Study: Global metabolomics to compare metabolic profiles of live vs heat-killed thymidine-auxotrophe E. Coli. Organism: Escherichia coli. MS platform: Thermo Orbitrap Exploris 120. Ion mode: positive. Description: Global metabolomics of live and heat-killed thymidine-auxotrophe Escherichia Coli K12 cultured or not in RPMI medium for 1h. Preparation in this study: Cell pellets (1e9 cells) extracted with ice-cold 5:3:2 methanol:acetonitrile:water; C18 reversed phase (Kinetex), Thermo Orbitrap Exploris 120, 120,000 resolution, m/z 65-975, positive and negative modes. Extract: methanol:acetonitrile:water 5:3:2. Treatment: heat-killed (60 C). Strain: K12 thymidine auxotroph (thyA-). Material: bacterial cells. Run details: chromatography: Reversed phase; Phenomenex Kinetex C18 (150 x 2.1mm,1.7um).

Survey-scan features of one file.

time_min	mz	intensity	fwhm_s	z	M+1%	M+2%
3.39	258.146	3.4e4	8	-	-	-
3.40	357.147	2.9e5	6	1	20	-
3.40	425.135	9.4e4	12	-	-	-
3.40	493.122	4.9e4	5	-	-	-
3.41	214.108	4.1e4	1	-	-	-
3.42	140.082	4.0e5	5	-	-	-
3.42	123.079	3.2e5	5	-	-	-
3.42	129.066	1.9e5	5	-	-	-
3.42	98.072	1.4e5	5	-	-	-
3.42	121.064	9.0e4	4	-	-	-
3.42	123.092	4.5e4	9	-	-	-
3.42	135.079	7.9e4	3	-	-	-
3.43	698.500	4.5e4	4	-	-	-
3.44	177.113	2.1e5	4	-	-	-
3.44	191.129	7.5e4	16	-	-	-
3.44	670.468	5.5e4	2	-	-	-
3.44	247.167	5.5e4	9	-	-	-
3.44	214.109	4.7e4	3	-	-	-
3.44	208.119	4.5e4	15	-	-	-
3.44	133.033	4.2e4	2	-	-	-
3.44	168.113	4.1e4	29	-	-	-
3.44	101.509	4.0e4	13	-	-	-
3.44	605.309	1.4e5	2	1	39	-
3.44	200.093	1.3e5	4	-	-	-
3.44	143.082	4.0e4	28	-	-	-
3.44	184.108	3.9e4	15	-	-	-
3.45	107.967	6.4e4	36	-	-	-
3.45	600.354	6.1e4	2	1	35	-
3.45	628.385	5.9e4	2	-	-	-
3.45	230.140	4.9e4	25	-	-	-
3.46	507.366	3.7e4	4	-	-	-
3.46	539.371	7.3e4	12	-	-	-
3.47	165.113	3.9e5	11	-	-	-
3.47	249.182	4.7e4	6	-	-	-
3.47	112.051	3.8e4	5	-	-	-
3.47	100.040	3.6e4	14	-	-	-
3.47	605.382	4.3e4	2	-	-	-
3.47	561.353	1.2e5	11	-	-	-
3.47	217.120	1.1e5	4	-	-	-
3.47	169.108	9.0e4	2	-	-	-
3.48	781.521	3.9e4	9	-	-	-
3.48	195.102	3.6e4	19	-	-	-
3.49	90.507	5.0e5	14	-	-	-
3.49	238.907	1.2e5	30	-	-	-
3.49	296.866	5.9e4	31	-	-	-
3.49	187.981	5.1e4	23	-	-	-
3.49	111.023	3.5e4	3	-	-	-
3.50	100.059	3.6e4	1	-	-	-
3.51	190.109	2.1e5	11	-	-	-
3.51	175.098	2.0e5	2	-	-	-
3.51	204.124	1.4e5	6	-	-	-
3.51	160.074	1.3e5	2	-	-	-
3.51	148.087	1.1e5	2	-	-	-
3.51	229.120	7.8e4	16	-	-	-
3.51	218.140	7.6e4	4	-	-	-
3.51	233.151	7.0e4	7	-	-	-
3.51	214.109	6.7e4	2	-	-	-
3.51	243.136	6.6e4	14	-	-	-
3.51	149.095	6.0e4	1	-	-	-
3.51	162.103	5.8e4	2	-	-	-
3.51	126.066	5.5e4	2	-	-	-
3.51	245.151	5.3e4	28	-	-	-
3.51	241.120	5.3e4	13	-	-	-
3.51	193.108	5.3e4	5	-	-	-
3.51	218.104	4.9e4	2	-	-	-
3.51	174.090	4.7e4	8	-	-	-
3.51	139.074	4.2e4	1	-	-	-
3.51	166.117	3.7e4	32	-	-	-
3.51	204.088	3.7e4	9	-	-	-
3.51	272.162	3.7e4	12	-	-	-
3.51	162.086	3.5e4	7	-	-	-
3.51	142.991	8.9e4	68	-	-	-
3.51	156.077	8.8e4	2	-	-	-
3.51	209.103	7.1e4	11	-	-	-
3.51	776.565	4.4e4	9	-	-	-
3.52	344.866	3.4e4	6	-	-	-
3.52	186.981	8.6e5	4	-	-	-
3.52	112.520	2.3e5	14	-	-	-
3.52	541.121	2.2e5	6	1	41	27
3.52	564.197	1.5e5	6	-	-	-
3.52	566.194	3.8e4	4	-	-	-
3.53	90.977	8.2e5	26	-	-	-
3.53	776.233	2.7e5	4	1	60	42
3.53	781.188	1.1e5	4	1	68	51
3.53	557.095	5.0e4	6	-	-	-
3.53	804.265	6.6e4	4	1	73	69
3.53	519.139	5.9e4	6	-	-	-
3.53	108.518	3.6e4	15	-	-	-
3.54	99.512	6.9e5	21	-	-	-
3.54	241.120	3.7e4	7	-	-	-
3.55	90.507	4.7e5	6	-	-	-
3.55	565.197	6.4e4	5	-	-	-
3.55	133.033	4.1e4	3	-	-	-
3.56	202.109	1.9e5	2	-	-	-
3.56	173.082	5.4e4	11	-	-	-
3.56	214.108	4.8e4	2	-	-	-
3.56	125.082	3.8e4	4	-	-	-
3.56	110.071	9.6e5	5	-	-	-
3.56	163.098	8.2e5	6	-	-	-
3.56	97.076	8.0e5	5	1	4	-
3.56	140.082	5.3e5	1	1	5	-
3.56	112.087	4.7e5	5	-	-	-
3.56	123.079	4.6e5	1	-	-	-
3.56	122.071	4.4e5	5	-	-	-
3.56	101.035	4.3e5	8	-	-	-
3.56	87.092	3.7e5	2	-	-	-
3.56	161.082	3.4e5	8	-	-	-
3.56	136.087	3.2e5	5	-	-	-
3.56	149.082	3.1e5	12	-	-	-
3.56	179.093	3.1e5	2	-	-	-
3.56	167.129	2.8e5	5	-	-	-
3.56	95.061	2.0e5	4	-	-	-
3.56	107.061	1.7e5	4	-	-	-
3.56	178.109	1.6e5	11	-	-	-
3.56	167.093	1.4e5	10	-	-	-
3.56	98.071	1.4e5	3	-	-	-
3.56	160.074	1.3e5	2	-	-	-
3.56	180.124	1.2e5	5	-	-	-
3.56	200.093	1.2e5	9	-	-	-
3.56	140.118	1.2e5	5	-	-	-
3.56	148.087	1.2e5	6	-	-	-
3.56	176.093	1.1e5	9	-	-	-
3.56	96.068	1.1e5	1	-	-	-
3.56	137.082	1.1e5	1	-	-	-
3.56	120.056	1.1e5	8	-	-	-
3.56	189.113	1.0e5	6	-	-	-
3.56	166.097	9.6e4	9	-	-	-
3.56	114.103	8.8e4	2	-	-	-
3.56	135.079	8.5e4	4	-	-	-
3.56	165.077	8.0e4	6	-	-	-
3.56	219.135	7.6e4	9	-	-	-
3.56	176.106	7.6e4	2	-	-	-
3.56	177.077	6.9e4	1	-	-	-
3.56	96.056	6.8e4	2	-	-	-
3.56	108.056	6.7e4	3	-	-	-
3.56	206.104	5.6e4	6	-	-	-
3.56	100.040	5.4e4	3	-	-	-
3.56	159.066	5.2e4	9	-	-	-
3.56	139.074	5.1e4	2	-	-	-
3.56	154.117	4.6e4	5	-	-	-
3.56	149.095	4.6e4	5	-	-	-
3.56	220.119	4.6e4	15	-	-	-
3.56	135.067	4.5e4	11	-	-	-
3.56	125.084	4.3e4	6	-	-	-
3.56	162.090	3.9e4	8	-	-	-
3.56	183.088	3.7e4	8	-	-	-
3.56	210.171	3.6e4	2	-	-	-
3.56	127.106	3.4e4	4	-	-	-
3.56	181.145	1.2e5	4	-	-	-
3.56	197.103	3.9e4	11	-	-	-
3.56	152.101	3.7e4	4	-	-	-
3.57	562.356	4.3e4	11	-	-	-
3.57	405.210	3.9e4	4	-	-	-
3.58	256.131	3.4e4	9	-	-	-
3.59	610.184	7.7e5	11	1	49	39
3.59	239.175	5.6e4	14	-	-	-
3.59	67.799	3.5e4	9	-	-	-
3.59	202.109	1.5e5	3	-	-	-
3.59	214.109	5.1e4	3	-	-	-
3.59	272.162	3.8e4	4	-	-	-
3.59	70.065	3.6e4	5	-	-	-
3.60	186.981	8.4e5	4	-	-	-
3.60	470.436	4.1e4	6	-	-	-
3.60	133.033	4.2e4	4	-	-	-
3.60	215.104	5.5e4	23	-	-	-
3.60	82.048	5.3e4	9	-	-	-
3.61	90.977	7.6e5	1	-	-	-
3.61	140.068	1.1e5	4	-	-	-
3.61	214.108	5.5e4	2	-	-	-
3.63	423.252	7.2e4	2	-	-	-
3.64	230.894	3.5e4	6	-	-	-
3.64	670.468	4.3e4	4	-	-	-
3.64	675.423	4.3e4	3	-	-	-
3.64	214.109	3.7e4	5	-	-	-
3.64	301.176	3.4e4	6	-	-	-
3.65	192.124	2.2e5	12	-	-	-
3.65	206.140	1.5e5	3	-	-	-
3.65	188.093	1.2e5	10	-	-	-
3.65	340.357	9.4e4	4	-	-	-
3.65	231.135	8.0e4	11	-	-	-
3.65	216.125	7.7e4	1	-	-	-
3.65	221.151	6.1e4	3	-	-	-
3.65	211.119	4.8e4	10	-	-	-
3.65	127.106	4.4e4	2	-	-	-
3.65	182.140	4.4e4	2	-	-	-
3.65	258.146	3.9e4	7	-	-	-
3.65	146.048	3.8e4	8	-	-	-
3.65	164.093	3.7e4	7	-	-	-
3.65	260.162	3.5e4	2	-	-	-
3.65	152.101	3.5e4	1	-	-	-
3.65	153.114	5.8e5	5	-	-	-
3.65	138.103	3.0e5	2	-	-	-
3.65	129.066	2.1e5	6	-	-	-
3.65	131.082	2.0e5	4	-	-	-
3.65	202.109	1.6e5	5	-	-	-
3.65	150.103	1.5e5	9	-	-	-
3.65	140.118	1.4e5	2	-	-	-
3.65	164.043	9.4e4	11	-	-	-
3.65	154.098	8.6e4	2	-	-	-
3.65	121.064	7.3e4	3	-	-	-
3.65	119.037	7.0e4	5	-	-	-
3.65	164.101	7.0e4	5	-	-	-
3.65	134.071	6.7e4	4	-	-	-
3.65	100.063	5.6e4	4	-	-	-
3.65	155.118	4.8e4	6	-	-	-
3.65	553.390	4.7e5	5	1	32	-
3.65	698.499	9.7e4	4	1	47	-
3.65	394.864	6.3e4	3	-	-	-
3.65	638.216	4.8e4	8	-	-	-
3.65	327.877	4.6e4	4	-	-	-
3.65	141.066	4.2e4	5	-	-	-
3.65	108.068	4.0e4	8	-	-	-
3.65	726.529	4.0e4	2	-	-	-
3.65	689.496	3.7e4	3	-	-	-
3.66	576.466	1.8e5	4	1	42	-
3.66	184.889	1.7e5	5	-	-	-
3.66	366.373	9.2e4	4	1	32	-
3.66	123.100	7.9e4	12	-	-	-
3.66	744.593	4.2e4	4	-	-	-
3.66	318.845	4.2e4	5	-	-	-
3.66	379.916	4.2e4	4	-	-	-
3.66	448.291	3.9e4	6	-	-	-
3.66	159.967	3.7e4	6	-	-	-
3.66	531.408	1.6e5	5	-	-	-
3.67	326.877	2.9e5	5	-	-	-
3.67	507.138	1.1e5	3	-	-	-
3.67	388.851	1.0e5	4	-	-	-
3.67	243.942	1.0e5	6	-	-	-
3.67	520.810	8.4e4	4	-	-	-
3.67	447.904	6.1e4	3	-	-	-
3.67	148.935	6.1e4	6	-	-	-
3.67	298.882	4.9e4	5	-	-	-
3.67	592.814	3.6e4	2	-	-	-
3.67	316.848	1.4e5	6	-	-	-
3.67	125.071	1.1e5	4	-	-	-
3.67	598.827	7.4e4	4	-	-	-
3.67	456.839	7.4e4	3	-	-	-
3.67	588.798	6.5e4	3	-	-	-
3.67	429.121	6.2e4	2	-	-	-
3.67	666.814	4.4e4	3	-	-	-
3.67	311.929	4.3e4	4	-	-	-
3.67	838.838	4.3e4	2	-	-	-
3.67	412.189	3.7e4	1	-	-	-
3.67	369.888	3.7e4	2	-	-	-
3.67	724.773	3.6e4	3	-	-	-
3.68	126.103	7.3e5	4	-	-	-
3.68	371.163	4.0e5	2	1	19	-
3.68	229.137	2.2e5	45	-	-	-
3.68	634.876	2.1e5	3	-	-	-
3.68	354.895	1.9e5	4	-	-	-
3.68	439.150	1.7e5	3	1	28	-
3.68	702.864	1.5e5	2	-	-	-
3.68	530.839	1.3e5	3	1	20	-
3.68	101.108	8.6e4	5	-	-	-
3.68	760.823	8.4e4	3	-	-	-
3.68	548.828	7.8e4	3	-	-	-
3.68	242.848	7.1e4	5	-	-	-
3.68	626.844	6.9e4	3	-	-	-
3.68	575.125	6.5e4	2	-	-	-
3.68	446.810	5.5e4	4	-	-	-
3.68	643.113	5.2e4	2	-	-	-
3.68	192.138	4.6e4	11	-	-	-
3.68	369.384	4.0e4	6	-	-	-
3.68	139.123	3.9e4	5	-	-	-
3.68	164.107	3.9e4	11	-	-	-
3.68	420.885	6.4e5	4	-	-	-
3.68	498.901	6.3e5	4	1	9	-
3.68	116.144	5.3e5	5	1	8	-
3.68	488.873	4.4e5	4	1	7	33
3.68	566.889	3.8e5	3	1	12	-
3.68	284.910	3.5e5	8	-	-	-
3.68	410.856	2.2e5	4	-	-	-
3.68	422.882	2.1e5	4	-	-	-
3.68	141.102	1.6e5	12	-	-	-
3.68	80.948	1.6e5	4	-	-	-
3.68	252.876	1.6e5	5	-	-	-
3.68	320.864	1.3e5	5	-	-	-
3.68	462.852	1.2e5	4	-	-	-
3.68	344.866	1.1e5	4	-	-	-
3.68	214.145	1.1e5	89	-	-	-
3.68	452.823	1.1e5	4	-	-	-
3.68	208.891	1.0e5	4	-	-	-
3.68	558.857	7.9e4	4	-	-	-
3.68	770.851	7.7e4	2	-	-	-
3.68	682.806	6.7e4	3	-	-	-
3.68	616.816	6.7e4	3	-	-	-
3.68	898.477	6.3e4	5	-	-	-
3.68	532.412	6.3e4	5	-	-	-
3.68	378.822	5.8e4	4	-	-	-
3.68	524.826	5.6e4	4	-	-	-
3.68	828.810	5.5e4	2	-	-	-
3.68	471.105	5.3e4	4	-	-	-
3.68	656.786	5.1e4	2	-	-	-
3.68	310.835	5.1e4	3	-	-	-
3.68	171.186	4.9e4	3	-	-	-
3.68	105.043	4.8e4	8	-	-	-
3.68	818.781	3.9e4	1	-	-	-
3.68	204.175	3.9e4	17	-	-	-
3.68	166.123	3.8e4	4	-	-	-
3.68	368.871	3.6e4	2	-	-	-
3.68	674.774	3.5e4	2	-	-	-
3.69	122.097	9.7e5	52	-	-	-
3.69	352.898	6.4e5	4	-	-	-
3.69	624.848	2.0e5	2	-	-	-
3.69	164.143	1.8e5	50	-	-	-
3.69	121.966	1.4e5	5	-	-	-
3.69	830.490	1.3e5	6	-	-	-
3.69	692.835	1.3e5	3	-	-	-
3.69	223.180	1.3e5	13	-	-	-
3.69	148.112	1.2e5	46	-	-	-
3.69	614.819	1.1e5	3	-	-	-
3.69	788.518	1.0e5	6	-	-	-
3.69	123.965	9.8e4	5	-	-	-
3.69	118.123	9.2e4	5	-	-	-
3.69	274.881	7.8e4	4	-	-	-
3.69	446.888	7.7e4	3	-	-	-
3.69	178.159	7.4e4	10	-	-	-
3.69	82.945	7.1e4	8	-	-	-
3.69	468.815	5.2e4	4	-	-	-
3.69	105.954	4.9e4	5	-	-	-
3.69	694.832	4.7e4	2	-	-	-
3.69	75.100	4.7e4	5	-	-	-
3.69	504.323	4.7e4	4	-	-	-
3.69	334.837	4.5e4	2	-	-	-
3.69	684.803	4.4e4	3	-	-	-
3.69	257.168	4.3e4	3	-	-	-
3.69	856.506	4.2e4	4	-	-	-
3.69	171.993	3.8e4	3	-	-	-
3.69	176.143	4.6e5	90	1	15	-
3.69	556.860	3.0e5	3	-	-	-
3.69	766.536	2.3e5	30	1	48	-
3.69	242.925	1.9e5	4	-	-	-
3.69	478.844	1.9e5	3	-	-	-
3.69	342.869	1.5e5	4	-	-	-
3.69	412.853	1.4e5	4	-	-	-
3.69	546.831	1.4e5	3	-	-	-
3.69	206.894	1.3e5	4	-	-	-
3.69	480.841	1.3e5	3	-	-	-
3.69	816.474	1.2e5	4	1	56	-
3.69	202.159	8.3e4	11	-	-	-
3.69	103.956	8.0e4	3	-	-	-
3.69	232.897	7.6e4	3	-	-	-
3.69	167.118	6.4e4	6	-	-	-
3.69	310.913	5.9e4	4	-	-	-
3.69	884.462	5.4e4	5	-	-	-
3.69	514.798	4.6e4	3	-	-	-
3.69	188.024	4.3e4	1	-	-	-
3.69	604.790	4.0e4	3	-	-	-
3.69	186.009	3.8e4	2	-	-	-
3.69	80.723	3.7e4	4	-	-	-
3.69	804.474	3.6e4	2	-	-	-
3.69	139.087	3.5e4	10	-	-	-
3.69	802.459	3.5e4	1	-	-	-
3.69	762.502	4.0e5	41	1	48	13
3.69	368.425	1.2e5	8	-	-	-
3.69	194.117	9.8e4	4	-	-	-
3.69	108.081	8.1e4	5	-	-	-
3.69	743.484	7.2e4	3	-	-	-
3.69	820.461	5.6e4	3	-	-	-
3.69	276.878	5.0e4	5	-	-	-
3.69	536.802	4.7e4	3	-	-	-
3.69	750.794	4.6e4	3	-	-	-
3.69	421.888	4.0e4	4	-	-	-
3.69	527.236	4.0e4	5	-	-	-
3.69	514.875	3.5e4	3	-	-	-
3.70	136.112	2.4e5	18	-	-	-
3.70	378.900	8.2e4	4	-	-	-
3.70	831.494	7.9e4	5	-	-	-
3.70	402.824	7.0e4	3	-	-	-
3.70	116.107	6.8e4	38	-	-	-
3.70	436.342	5.9e4	2	-	-	-
3.70	789.522	5.1e4	4	-	-	-
3.70	436.859	4.8e4	2	-	-	-
3.70	470.812	4.6e4	3	-	-	-
3.70	806.446	4.5e4	4	-	-	-
3.70	391.284	5.5e5	3	1	24	-
3.70	118.086	5.1e5	2	-	-	-
3.70	748.487	4.2e5	5	1	39	12
3.70	140.068	3.7e5	2	-	-	-
3.70	79.838	1.3e5	4	-	-	-
3.70	78.281	1.2e5	4	-	-	-
3.70	505.254	8.7e4	3	-	-	-
3.70	429.240	8.3e4	2	-	-	-
3.70	158.096	8.1e4	3	-	-	-
3.70	400.827	5.8e4	5	-	-	-
3.70	178.123	4.5e4	2	-	-	-
3.70	82.281	4.4e4	8	-	-	-
3.70	78.392	4.1e4	4	-	-	-
3.70	737.491	4.0e4	4	-	-	-
3.71	744.554	6.5e5	6	1	39	-
3.71	693.527	2.6e5	6	-	-	-
3.71	783.575	1.1e5	2	1	76	-
3.71	154.134	1.1e5	1	-	-	-
3.71	335.869	9.4e4	2	-	-	-
3.71	432.841	7.6e4	2	-	-	-
3.71	119.082	6.8e4	3	-	-	-
3.71	403.856	5.2e4	2	-	-	-
3.71	79.950	5.1e4	4	-	-	-
3.71	86.097	4.4e4	3	-	-	-
3.71	738.637	4.3e4	2	-	-	-
